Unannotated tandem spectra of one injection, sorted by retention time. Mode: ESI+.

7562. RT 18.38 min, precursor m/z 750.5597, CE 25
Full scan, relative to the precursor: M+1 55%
88.1127(100), 172.1988(4), 530.4521(3)

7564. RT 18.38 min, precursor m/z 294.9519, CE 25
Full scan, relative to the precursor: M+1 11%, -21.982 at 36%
115.9149(23), 152.9023(27), 170.9252(27), 233.0091(25), 277.2167(28),
294.9514(100)

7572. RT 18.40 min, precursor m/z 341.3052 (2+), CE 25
81.0708(53), 87.9624(47), 95.0860(82), 97.4840(95), 146.2710(48),
212.6212(57), 242.2045(50), 341.3051(100), 545.0085(53), 648.7842(51)

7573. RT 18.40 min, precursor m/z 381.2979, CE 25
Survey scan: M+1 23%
266.7399(29), 336.2397(32), 355.7491(35), 381.3017(100)

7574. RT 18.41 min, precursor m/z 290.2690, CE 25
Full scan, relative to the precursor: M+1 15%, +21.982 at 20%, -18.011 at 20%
105.0637(4), 122.0814(7), 242.2479(13), 290.2678(100)

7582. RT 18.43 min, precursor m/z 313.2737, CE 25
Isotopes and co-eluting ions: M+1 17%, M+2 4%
83.0864(23), 85.1018(29), 95.0860(56), 97.1013(31), 144.9294(23),
206.8795(18), 243.0935(19), 271.2271(35), 313.2715(100)

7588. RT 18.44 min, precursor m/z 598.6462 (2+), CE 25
97.4833(11), 242.7384(4), 319.5012(4), 487.7040(5), 598.6392(100),
684.2849(4), 786.2349(4), 928.7122(4), 976.7469(5), 998.8751(5)

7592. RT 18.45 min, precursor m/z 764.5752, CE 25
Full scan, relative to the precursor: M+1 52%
102.1282(100)

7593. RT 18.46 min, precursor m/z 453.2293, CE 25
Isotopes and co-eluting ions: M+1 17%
102.1283(100), 220.0862(3), 221.0457(3), 340.0723(3), 386.6896(3)

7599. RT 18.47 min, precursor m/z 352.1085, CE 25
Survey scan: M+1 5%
102.1282(100), 156.1412(5), 224.9417(5), 302.3108(5)

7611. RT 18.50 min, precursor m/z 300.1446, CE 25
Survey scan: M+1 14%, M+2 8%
80.0571(3), 177.0411(4), 188.2019(3), 215.8149(4), 300.1446(100)

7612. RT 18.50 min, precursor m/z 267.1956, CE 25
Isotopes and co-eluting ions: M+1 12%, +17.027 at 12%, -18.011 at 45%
80.9487(70), 95.0862(70), 109.1019(69), 110.9495(55), 165.1268(53),
165.9088(53), 267.1956(100)

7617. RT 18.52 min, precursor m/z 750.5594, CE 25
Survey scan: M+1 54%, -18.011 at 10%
88.1127(100)

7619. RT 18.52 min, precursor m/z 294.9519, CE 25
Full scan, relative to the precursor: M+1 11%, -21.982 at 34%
81.0702(34), 103.9395(27), 244.7377(27), 277.2173(55), 294.9523(100)

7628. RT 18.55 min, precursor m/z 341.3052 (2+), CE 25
95.0861(66), 97.4837(66), 145.9896(36), 168.1904(44), 299.2597(54),
309.3968(39), 341.3061(100)

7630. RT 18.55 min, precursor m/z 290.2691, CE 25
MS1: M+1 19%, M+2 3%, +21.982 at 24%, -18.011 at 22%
122.0815(5), 242.2477(15), 290.2676(100)

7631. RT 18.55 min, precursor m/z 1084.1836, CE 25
562.5922(100), 1084.1824(38)

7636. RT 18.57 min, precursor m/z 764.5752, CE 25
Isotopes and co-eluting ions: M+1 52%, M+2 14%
102.1282(100)

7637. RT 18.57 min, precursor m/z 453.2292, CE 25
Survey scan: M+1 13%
97.4827(8), 101.0099(3), 102.1282(100)

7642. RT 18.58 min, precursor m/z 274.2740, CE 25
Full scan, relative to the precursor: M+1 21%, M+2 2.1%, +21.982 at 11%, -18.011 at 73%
274.1797(2), 274.2151(2), 274.2739(100), 274.3038(4)

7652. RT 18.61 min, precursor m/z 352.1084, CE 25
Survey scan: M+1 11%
78.6924(6), 82.2430(7), 93.6495(7), 97.4805(22), 97.4864(10),
102.1282(100), 162.9317(6), 243.6306(6)

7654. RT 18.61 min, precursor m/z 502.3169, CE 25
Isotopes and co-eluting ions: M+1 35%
88.1128(100), 90.6024(17), 97.4842(39), 101.5263(17), 107.7867(17),
115.7489(16), 124.8152(19), 283.0300(19), 289.4829(17)

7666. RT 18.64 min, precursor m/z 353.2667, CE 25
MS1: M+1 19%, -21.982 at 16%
235.0395(53), 248.1088(52), 270.7157(64), 353.2664(100)

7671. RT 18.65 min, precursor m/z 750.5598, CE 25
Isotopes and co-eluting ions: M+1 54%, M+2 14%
88.1127(100)

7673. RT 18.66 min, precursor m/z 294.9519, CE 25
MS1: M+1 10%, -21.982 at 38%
91.0819(17), 93.9935(18), 106.0275(19), 137.0965(19), 277.2165(34),
294.9505(100)

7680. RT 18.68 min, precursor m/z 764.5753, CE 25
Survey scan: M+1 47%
102.1283(100)

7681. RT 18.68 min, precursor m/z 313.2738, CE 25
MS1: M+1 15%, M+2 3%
80.9486(42), 84.0841(21), 85.0659(19), 95.0864(49), 97.1018(26),
123.1171(33), 217.1953(25), 255.0612(20), 271.2274(62), 313.2717(100)

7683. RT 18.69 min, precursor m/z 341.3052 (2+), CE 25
83.0863(50), 95.0863(100), 97.4792(79), 97.4849(58), 116.8784(47),
295.6571(44), 299.2586(78), 341.3051(77), 370.6041(44), 466.2684(45)

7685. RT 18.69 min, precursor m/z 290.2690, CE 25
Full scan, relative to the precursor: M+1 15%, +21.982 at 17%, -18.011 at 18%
85.0139(4), 129.1235(4), 148.8083(3), 242.2479(16), 275.3458(3),
290.2674(100)

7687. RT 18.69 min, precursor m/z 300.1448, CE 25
80.9485(6), 137.1628(3), 147.9119(3), 153.9189(3), 212.8595(3),
300.1445(100)

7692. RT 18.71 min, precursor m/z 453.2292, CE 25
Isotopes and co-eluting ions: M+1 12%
88.8602(3), 89.0600(4), 96.9969(3), 101.0390(3), 102.1283(100),
111.9620(3), 229.2839(4)

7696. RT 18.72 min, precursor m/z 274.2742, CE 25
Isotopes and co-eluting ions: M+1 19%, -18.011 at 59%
256.2636(2), 274.2741(100)

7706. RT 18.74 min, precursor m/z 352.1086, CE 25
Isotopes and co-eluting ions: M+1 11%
97.4782(8), 97.4838(20), 102.1282(100), 137.1142(6), 237.5565(7),
278.5540(6)

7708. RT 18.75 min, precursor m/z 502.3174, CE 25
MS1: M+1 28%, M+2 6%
77.7510(12), 88.1127(100), 97.4788(16), 97.4844(28), 110.2864(11),
194.0682(12), 485.8590(14)

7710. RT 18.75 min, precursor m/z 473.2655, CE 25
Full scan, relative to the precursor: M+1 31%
88.6266(29), 97.4838(100), 122.2661(32), 143.2208(33), 192.2498(35),
384.6578(34)

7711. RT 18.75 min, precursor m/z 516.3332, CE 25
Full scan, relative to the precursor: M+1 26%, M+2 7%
92.2899(16), 97.4806(29), 102.1284(100), 117.9341(15), 262.8446(19)

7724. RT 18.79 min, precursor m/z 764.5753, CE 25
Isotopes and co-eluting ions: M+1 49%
102.1282(100)

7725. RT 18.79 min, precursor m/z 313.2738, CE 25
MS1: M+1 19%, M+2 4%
81.0708(26), 83.0864(17), 85.1019(20), 95.0860(49), 97.1016(17),
109.1015(33), 186.9131(16), 235.2059(22), 271.2272(30), 313.2731(100)

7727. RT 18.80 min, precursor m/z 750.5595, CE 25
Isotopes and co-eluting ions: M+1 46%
88.1127(100)

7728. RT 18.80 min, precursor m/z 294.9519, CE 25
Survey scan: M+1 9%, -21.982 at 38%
81.0707(21), 90.0472(17), 224.1931(19), 277.2160(47), 294.9527(100)

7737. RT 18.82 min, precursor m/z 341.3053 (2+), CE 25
95.0860(94), 97.4840(87), 236.7708(43), 242.5375(45), 290.7072(50),
299.2578(100), 341.3053(91), 364.0206(46), 398.4246(50), 452.6392(60)

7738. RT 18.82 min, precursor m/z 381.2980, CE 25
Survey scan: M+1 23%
97.4815(43), 156.4561(21), 381.2979(100)

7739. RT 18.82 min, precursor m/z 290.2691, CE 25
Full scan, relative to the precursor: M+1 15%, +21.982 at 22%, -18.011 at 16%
122.0816(5), 174.9715(4), 242.2483(12), 253.0184(3), 290.2675(100)

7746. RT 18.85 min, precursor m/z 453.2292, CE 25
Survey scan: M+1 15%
102.1283(100)

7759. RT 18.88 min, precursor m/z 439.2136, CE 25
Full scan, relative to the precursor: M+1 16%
80.9483(5), 88.1128(35), 97.4807(8), 97.4863(6), 102.1283(100),
132.5203(5), 243.6097(5)

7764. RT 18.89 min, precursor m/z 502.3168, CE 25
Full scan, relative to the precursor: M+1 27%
88.1128(100), 92.9411(14), 127.9717(13), 270.7928(12)

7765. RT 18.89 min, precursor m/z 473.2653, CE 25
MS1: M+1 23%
97.4821(100), 108.3305(29), 110.6067(29), 159.7141(28)

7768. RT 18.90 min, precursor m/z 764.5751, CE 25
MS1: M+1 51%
102.1283(100)

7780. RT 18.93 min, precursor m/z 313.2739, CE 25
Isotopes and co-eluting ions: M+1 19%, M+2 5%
81.0706(42), 85.1021(24), 109.1015(27), 123.1171(22), 160.8625(19),
183.1895(25), 271.2272(25), 313.2725(100)

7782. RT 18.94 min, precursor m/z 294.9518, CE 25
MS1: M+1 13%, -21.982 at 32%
79.9297(22), 127.1522(20), 221.0122(23), 277.2155(43), 294.9522(100)

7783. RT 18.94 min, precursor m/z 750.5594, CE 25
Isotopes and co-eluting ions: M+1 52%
88.1127(100), 216.9230(3)

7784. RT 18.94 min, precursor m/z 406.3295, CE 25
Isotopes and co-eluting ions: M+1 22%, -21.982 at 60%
112.8960(13), 133.9140(16), 198.1910(14), 360.3234(94), 406.3282(100)

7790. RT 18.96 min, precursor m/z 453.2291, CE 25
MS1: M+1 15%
102.1283(100)

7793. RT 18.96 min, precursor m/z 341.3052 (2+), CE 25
80.9482(45), 95.0861(88), 96.0382(43), 97.1021(39), 97.4831(100),
123.1168(38), 226.1178(38), 299.2557(48), 341.3046(100), 386.3391(39)

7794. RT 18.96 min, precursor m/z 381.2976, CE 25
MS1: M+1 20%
135.1786(28), 154.9110(25), 217.2362(28), 381.3006(100)

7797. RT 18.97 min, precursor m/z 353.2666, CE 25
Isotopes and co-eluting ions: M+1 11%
80.9485(29), 103.1314(56), 155.1063(23), 353.2645(100)

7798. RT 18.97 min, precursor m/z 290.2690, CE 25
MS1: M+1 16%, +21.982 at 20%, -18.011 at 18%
122.0816(4), 216.9615(3), 242.2471(19), 290.2674(100)

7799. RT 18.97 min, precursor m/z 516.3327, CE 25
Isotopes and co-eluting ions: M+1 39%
80.9022(17), 102.1285(100), 119.0843(14), 425.1898(16)

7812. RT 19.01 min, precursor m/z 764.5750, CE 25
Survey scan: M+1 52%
102.1282(100)

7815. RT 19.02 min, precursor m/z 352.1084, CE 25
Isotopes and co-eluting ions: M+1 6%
102.1282(100)

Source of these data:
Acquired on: Thermo Q Exactive Orbitrap
Sample: run type: pooled QC; method: positive ion mode; material: Renal cancer cells (RCC4); sample source: Renal cancer cells (RCC4) Factor Value[Ion; chromatography: Reversed phase; ACQUITY UPLC CSH C18 (150 x 2.1mm,1.7um)
Study: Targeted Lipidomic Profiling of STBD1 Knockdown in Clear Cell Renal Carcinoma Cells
